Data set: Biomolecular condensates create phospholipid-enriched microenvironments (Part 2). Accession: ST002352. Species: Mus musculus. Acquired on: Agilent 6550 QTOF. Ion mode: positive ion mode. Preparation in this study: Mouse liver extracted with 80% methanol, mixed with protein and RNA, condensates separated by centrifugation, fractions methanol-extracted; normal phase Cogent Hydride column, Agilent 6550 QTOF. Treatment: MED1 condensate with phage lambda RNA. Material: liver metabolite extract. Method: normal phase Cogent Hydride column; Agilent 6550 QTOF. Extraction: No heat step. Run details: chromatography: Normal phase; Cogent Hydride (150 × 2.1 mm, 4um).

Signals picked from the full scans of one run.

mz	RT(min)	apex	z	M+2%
487.3	0.99	2.9e5	1	6
532.4	0.99	9.1e4	1	-
545.3	0.99	8.8e4	1	-
195.1	0.99	4.8e4	-	-
299.2	1.00	7.9e4	-	-
243.2	1.00	4.9e4	-	-
346.3	1.00	4.2e4	-	-
60.0	1.02	1.4e5	-	-
211.1	1.02	3.5e4	-	-
388.3	1.10	3.5e4	1	-
496.3	1.12	8.2e4	1	12
223.2	1.12	3.5e4	-	-
285.2	1.14	7.1e4	1	-
325.3	1.14	5.4e4	-	-
257.2	1.14	5.3e4	-	-
330.3	1.14	5.2e4	-	-
328.3	1.14	4.1e4	-	-
199.1	1.14	4.1e4	-	-
360.3	1.14	4.0e4	1	-
358.3	1.14	3.9e4	-	-
386.3	1.14	3.7e4	1	-
369.3	1.14	3.5e4	-	-
272.2	1.14	3.4e4	-	-
241.2	1.15	8.7e4	1	-
341.3	1.15	6.6e4	-	-
243.2	1.15	5.4e4	-	-
372.3	1.15	4.2e4	-	-
344.3	1.15	4.0e4	-	-
283.3	1.17	8.0e4	1	-
257.2	1.17	6.5e4	-	-
370.3	1.17	4.4e4	-	-
346.3	1.17	4.2e4	1	-
286.2	1.17	3.8e4	-	-
271.2	1.19	7.3e4	1	-
59.1	1.19	5.6e4	-	-
371.3	1.19	5.2e4	1	21
195.1	1.19	5.1e4	-	-
229.1	1.19	4.8e4	-	-
287.2	1.19	4.7e4	1	-
181.1	1.19	4.0e4	-	-
269.2	1.20	1.2e5	1	-
255.2	1.20	1.1e5	-	-
241.2	1.20	1.1e5	1	-
283.2	1.20	8.3e4	1	-
297.3	1.20	8.0e4	1	-
353.2	1.20	7.2e4	1	-
374.3	1.20	4.1e4	1	-
287.2	1.20	3.6e4	1	-
353.3	1.20	3.5e4	1	-
259.2	1.20	3.5e4	-	-
331.1	1.22	2.1e5	1	10
313.3	1.22	1.1e5	-	-
285.2	1.22	9.4e4	-	-
299.3	1.22	9.1e4	-	-
297.3	1.22	8.7e4	1	-
327.3	1.22	8.5e4	-	-
227.2	1.22	8.5e4	1	-
227.2	1.22	7.7e4	1	-
271.2	1.22	7.5e4	1	-
341.3	1.22	7.3e4	1	-
311.3	1.22	6.3e4	1	-
213.1	1.22	6.2e4	1	-
315.3	1.22	6.2e4	1	-
131.1	1.22	6.1e4	-	-
301.2	1.22	5.9e4	-	-
355.3	1.22	5.8e4	1	-
311.3	1.22	5.4e4	1	-
343.3	1.22	5.2e4	-	-
329.3	1.22	5.2e4	1	-
276.2	1.22	5.0e4	1	-
246.2	1.22	4.9e4	-	-
314.3	1.22	4.7e4	-	-
339.3	1.22	4.7e4	-	-
123.1	1.22	4.5e4	-	-
300.3	1.22	4.3e4	-	-
345.1	1.22	4.2e4	-	-
325.3	1.22	4.1e4	1	-
260.2	1.22	4.0e4	-	-
342.3	1.22	4.0e4	-	-
243.2	1.22	3.8e4	1	-
355.3	1.22	3.8e4	1	-
167.1	1.22	3.8e4	-	-
209.2	1.22	3.6e4	1	23
316.3	1.22	3.6e4	-	-
251.0	1.23	2.0e5	-	-
315.1	1.23	1.6e5	1	-
464.3	1.23	1.1e5	1	11
255.2	1.23	9.4e4	-	-
329.1	1.23	6.2e4	1	-
330.3	1.23	5.0e4	-	-
369.3	1.23	4.7e4	1	-
357.3	1.23	4.4e4	-	-
344.3	1.23	4.1e4	-	-
356.3	1.23	3.6e4	-	-
383.4	1.23	3.6e4	1	-
388.3	1.23	3.6e4	-	-
482.3	1.23	3.5e4	1	24
273.2	1.23	3.5e4	-	-
500.3	1.23	3.4e4	1	-
792.6	1.27	1.6e5	1	19
901.3	1.27	3.8e4	-	-
869.4	1.28	1.1e6	1	17
801.6	1.28	1.1e5	1	15
1177.5	1.28	6.9e4	1	27
927.4	1.28	6.2e4	1	-
885.4	1.30	3.7e6	1	17
663.5	1.30	3.7e6	1	10
680.5	1.30	2.2e5	1	10
1345.1	1.30	2.0e5	-	-
1345.6	1.30	1.8e5	1	-
1344.6	1.30	1.2e5	-	-
1342.9	1.30	3.8e4	1	-
902.4	1.32	1.0e6	1	17
721.5	1.32	2.3e5	1	13
943.4	1.32	1.2e5	1	20
902.9	1.32	7.0e4	-	-
623.4	1.32	4.5e4	1	-
654.3	1.33	2.0e5	1	9
647.5	1.33	1.5e5	1	11
637.3	1.33	7.4e4	1	-
708.5	1.33	4.0e4	1	-
420.3	1.35	2.6e5	-	-
473.3	1.35	7.4e4	1	27
923.3	1.35	4.3e4	1	-
149.0	1.37	9.2e4	-	-
313.1	1.37	8.3e4	1	-
442.3	1.37	5.4e4	-	-
281.2	1.37	3.9e4	-	-
438.3	1.38	4.1e5	1	11
421.2	1.38	1.2e5	1	12
327.1	1.38	7.5e4	1	-
163.1	1.38	5.1e4	-	-
311.3	1.38	5.0e4	-	-
561.5	1.38	4.2e4	-	-
294.2	1.38	3.6e4	-	-
502.3	1.40	4.7e6	1	6
485.3	1.40	3.9e6	1	6
543.3	1.40	6.4e5	1	7
337.2	1.40	2.0e5	1	21
530.3	1.40	1.5e5	1	-
133.1	1.40	1.0e5	-	-
523.2	1.40	7.7e4	1	-
189.1	1.40	6.4e4	-	-
149.1	1.40	5.5e4	-	-
351.2	1.40	4.4e4	-	-
325.2	1.40	3.5e4	-	-
452.3	1.42	2.7e5	1	28
392.3	1.42	1.1e5	-	-
534.3	1.42	4.5e4	-	-
393.3	1.43	1.5e7	1	3
376.3	1.43	6.2e6	1	3
751.5	1.43	3.7e5	1	12
366.4	1.43	1.9e5	1	14
434.3	1.43	1.5e5	1	-
768.5	1.43	1.2e5	1	-
256.2	1.43	8.5e4	-	-
421.3	1.43	7.1e4	1	-
414.2	1.43	5.5e4	-	-
198.2	1.45	2.1e5	1	-
254.2	1.45	1.4e5	-	-
272.2	1.45	6.3e4	-	-
424.3	1.45	6.2e4	-	-
703.7	1.45	4.0e4	-	-
338.3	1.47	9.7e6	1	3
226.2	1.47	2.4e6	1	-
228.2	1.47	1.8e6	1	-
675.7	1.47	1.1e6	1	15
244.2	1.47	8.6e5	1	-
208.2	1.47	3.5e5	-	-
209.2	1.47	2.9e5	1	27
444.4	1.47	2.0e5	-	-
337.3	1.47	2.0e5	-	-
771.6	1.47	1.8e5	1	15
191.1	1.47	1.4e5	-	-
173.1	1.47	1.3e5	1	-
193.2	1.47	8.7e4	-	-
163.1	1.47	7.7e4	-	-
242.2	1.47	6.3e4	-	-
399.2	1.47	5.6e4	-	-
181.2	1.47	5.6e4	-	-
95.1	1.47	5.5e4	-	-
321.3	1.47	4.9e4	-	-
224.2	1.47	4.9e4	-	-
210.2	1.47	4.6e4	-	-
175.1	1.47	4.4e4	-	-
354.3	1.48	9.5e5	1	4
242.2	1.48	1.5e5	-	-
310.3	1.48	5.8e4	-	-
369.3	1.48	5.2e4	-	-
673.7	1.48	5.2e4	1	-
431.4	1.48	4.4e4	-	-
335.3	1.48	4.1e4	-	-
412.4	1.48	3.9e4	-	-
380.3	1.48	3.8e4	-	-
352.3	1.50	2.1e6	1	-
415.2	1.50	1.2e5	1	-
370.3	1.50	6.0e4	-	-
212.2	1.50	5.7e4	-	-
282.3	1.50	4.4e4	-	-
336.3	1.52	2.2e6	1	-
